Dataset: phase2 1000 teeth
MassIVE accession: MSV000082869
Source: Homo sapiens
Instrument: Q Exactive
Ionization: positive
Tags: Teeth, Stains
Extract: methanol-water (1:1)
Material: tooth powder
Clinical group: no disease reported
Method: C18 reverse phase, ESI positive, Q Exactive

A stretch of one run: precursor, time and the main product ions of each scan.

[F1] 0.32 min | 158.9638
w (up to 10%) at m/z 114.055 142.097 99.091.
m (10 to 50%) at m/z 100.076.
s (over 50%) at m/z 90.977.

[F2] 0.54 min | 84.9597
w (up to 10%) at m/z 85.065.
m (10 to 50%) at m/z 85.040 85.047 85.076 85.028.
s (over 50%) at m/z 84.960.

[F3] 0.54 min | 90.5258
s (over 50%) at m/z 79.018 88.023.

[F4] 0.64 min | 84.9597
w (up to 10%) at m/z 85.065.
m (10 to 50%) at m/z 85.048 85.040 85.076 85.029.
s (over 50%) at m/z 84.960.

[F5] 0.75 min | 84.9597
w (up to 10%) at m/z 85.065.
m (10 to 50%) at m/z 85.047 85.028 85.040 85.076.
s (over 50%) at m/z 84.960.

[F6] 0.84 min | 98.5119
w (up to 10%) at m/z 77.999.
m (10 to 50%) at m/z 90.948 96.009.
s (over 50%) at m/z 87.004.

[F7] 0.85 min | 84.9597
w (up to 10%) at m/z 85.065 85.084.
m (10 to 50%) at m/z 85.047 85.040 85.076 85.029.
s (over 50%) at m/z 84.960.

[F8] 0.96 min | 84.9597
w (up to 10%) at m/z 85.065.
m (10 to 50%) at m/z 85.047 85.029 85.040 85.076.
s (over 50%) at m/z 84.960.

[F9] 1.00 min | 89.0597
s (over 50%) at m/z 87.004.

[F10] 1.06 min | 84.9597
w (up to 10%) at m/z 84.911.
m (10 to 50%) at m/z 85.047 85.076 85.040 85.029.
s (over 50%) at m/z 84.960.

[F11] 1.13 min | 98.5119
w (up to 10%) at m/z 77.999.
m (10 to 50%) at m/z 90.948 96.009.
s (over 50%) at m/z 87.004.

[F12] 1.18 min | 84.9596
w (up to 10%) at m/z 85.076 85.065 85.084 84.911.
m (10 to 50%) at m/z 85.048 85.028 85.040.
s (over 50%) at m/z 84.960.

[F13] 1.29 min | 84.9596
w (up to 10%) at m/z 85.084.
m (10 to 50%) at m/z 85.047 85.040 85.076 85.028.
s (over 50%) at m/z 84.960.

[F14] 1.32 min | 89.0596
s (over 50%) at m/z 89.060 87.004.

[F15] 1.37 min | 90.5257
s (over 50%) at m/z 79.018 88.023.

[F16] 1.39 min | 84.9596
w (up to 10%) at m/z 85.084 85.065.
m (10 to 50%) at m/z 85.047 85.040 85.076 85.028.
s (over 50%) at m/z 84.960.

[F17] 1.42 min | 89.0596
s (over 50%) at m/z 87.004 89.060.

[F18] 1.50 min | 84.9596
w (up to 10%) at m/z 85.065.
m (10 to 50%) at m/z 85.047 85.076 85.040 85.028.
s (over 50%) at m/z 84.960.

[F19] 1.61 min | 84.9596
w (up to 10%) at m/z 85.065.
m (10 to 50%) at m/z 85.040 85.076 85.048 85.028.
s (over 50%) at m/z 84.960.

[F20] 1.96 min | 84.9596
w (up to 10%) at m/z 85.029 85.065 84.911.
m (10 to 50%) at m/z 85.040 85.048 85.076.
s (over 50%) at m/z 84.960.

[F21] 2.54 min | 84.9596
w (up to 10%) at m/z 85.028.
m (10 to 50%) at m/z 85.040 85.048 85.076.
s (over 50%) at m/z 84.960.

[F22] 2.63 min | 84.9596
w (up to 10%) at m/z 85.065 85.028.
m (10 to 50%) at m/z 85.040 85.076 85.048.
s (over 50%) at m/z 84.960.

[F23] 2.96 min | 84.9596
w (up to 10%) at m/z 85.029.
m (10 to 50%) at m/z 85.039 85.076 85.048.
s (over 50%) at m/z 84.960.

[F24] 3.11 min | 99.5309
s (over 50%) at m/z 83.086 82.065 82.029 83.049.

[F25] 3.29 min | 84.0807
w (up to 10%) at m/z 75.872.
s (over 50%) at m/z 84.081.

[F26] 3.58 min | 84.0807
w (up to 10%) at m/z 80.750.
s (over 50%) at m/z 84.081.

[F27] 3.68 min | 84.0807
w (up to 10%) at m/z 75.247.
s (over 50%) at m/z 84.081.

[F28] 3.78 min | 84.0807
w (up to 10%) at m/z 80.922.
s (over 50%) at m/z 84.081.

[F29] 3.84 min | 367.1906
m (10 to 50%) at m/z 349.180 255.133 237.113 209.117 90.977 332.297.
s (over 50%) at m/z 299.122 367.191.

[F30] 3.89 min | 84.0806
w (up to 10%) at m/z 75.762.
s (over 50%) at m/z 84.081.

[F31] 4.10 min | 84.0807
w (up to 10%) at m/z 77.060.
s (over 50%) at m/z 84.081.

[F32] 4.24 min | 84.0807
w (up to 10%) at m/z 77.454.
s (over 50%) at m/z 84.081.

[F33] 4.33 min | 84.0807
w (up to 10%) at m/z 84.310.
m (10 to 50%) at m/z 84.081 84.056.
s (over 50%) at m/z 84.044.

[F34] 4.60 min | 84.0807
w (up to 10%) at m/z 76.819.
s (over 50%) at m/z 84.081.

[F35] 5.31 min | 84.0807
w (up to 10%) at m/z 84.566.
m (10 to 50%) at m/z 84.081.
s (over 50%) at m/z 84.044.

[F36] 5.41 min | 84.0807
w (up to 10%) at m/z 78.243.
s (over 50%) at m/z 84.081.

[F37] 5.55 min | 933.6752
w (up to 10%) at m/z 537.357 732.295 538.146 206.957 176.130 84.009.
m (10 to 50%) at m/z 319.224.
s (over 50%) at m/z 341.206 637.405.

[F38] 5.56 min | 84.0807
w (up to 10%) at m/z 75.961.
s (over 50%) at m/z 84.081.

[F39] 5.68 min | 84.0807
w (up to 10%) at m/z 80.929.
s (over 50%) at m/z 84.081.

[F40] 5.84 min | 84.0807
w (up to 10%) at m/z 76.512.
s (over 50%) at m/z 84.081.

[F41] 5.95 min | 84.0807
m (10 to 50%) at m/z 84.081 84.056.
s (over 50%) at m/z 84.044.

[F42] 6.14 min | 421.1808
w (up to 10%) at m/z 77.969 158.964 159.039.
m (10 to 50%) at m/z 187.070 257.112 271.128 90.977 80.948.
s (over 50%) at m/z 421.181 341.206.

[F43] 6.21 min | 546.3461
w (up to 10%) at m/z 460.276 490.283.
m (10 to 50%) at m/z 478.284 546.345 250.112 194.049.
s (over 50%) at m/z 182.049.

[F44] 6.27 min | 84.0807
w (up to 10%) at m/z 82.261.
s (over 50%) at m/z 84.081.

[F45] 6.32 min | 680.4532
w (up to 10%) at m/z 229.159 519.342.
m (10 to 50%) at m/z 520.350 560.378 495.267 439.204 437.342 419.329 455.353.
s (over 50%) at m/z 620.400.

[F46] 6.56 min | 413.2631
w (up to 10%) at m/z 345.237.
m (10 to 50%) at m/z 133.023 413.262.
s (over 50%) at m/z 325.211.

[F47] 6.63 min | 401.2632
m (10 to 50%) at m/z 119.008 401.262.
s (over 50%) at m/z 327.226.

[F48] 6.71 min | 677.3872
w (up to 10%) at m/z 287.161 159.078 351.197 194.127 145.062.
m (10 to 50%) at m/z 259.166 677.379 384.176.
s (over 50%) at m/z 316.200 319.224.

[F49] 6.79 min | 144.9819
w (up to 10%) at m/z 144.982.
m (10 to 50%) at m/z 100.112 103.955.
s (over 50%) at m/z 121.966.

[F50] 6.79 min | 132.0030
w (up to 10%) at m/z 97.010 89.002 115.964.
m (10 to 50%) at m/z 86.096 88.004.
s (over 50%) at m/z 90.977.

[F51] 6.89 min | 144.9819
w (up to 10%) at m/z 144.982.
m (10 to 50%) at m/z 100.112 103.955.
s (over 50%) at m/z 121.966.

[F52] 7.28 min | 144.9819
w (up to 10%) at m/z 144.982.
m (10 to 50%) at m/z 100.112 103.955.
s (over 50%) at m/z 121.966.

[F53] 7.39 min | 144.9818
w (up to 10%) at m/z 144.982.
m (10 to 50%) at m/z 100.112 103.955.
s (over 50%) at m/z 121.966.

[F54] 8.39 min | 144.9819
m (10 to 50%) at m/z 103.955 144.982.
s (over 50%) at m/z 121.966.

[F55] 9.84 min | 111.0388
w (up to 10%) at m/z 90.947 79.018 77.999 78.999 108.958.
m (10 to 50%) at m/z 99.013 96.009.
s (over 50%) at m/z 88.004 87.004 97.009.

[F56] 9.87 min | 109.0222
w (up to 10%) at m/z 77.001 88.952 106.963.
m (10 to 50%) at m/z 95.012.
s (over 50%) at m/z 86.006.

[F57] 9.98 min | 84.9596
w (up to 10%) at m/z 85.065.
m (10 to 50%) at m/z 85.040 85.076 85.048.
s (over 50%) at m/z 84.960.
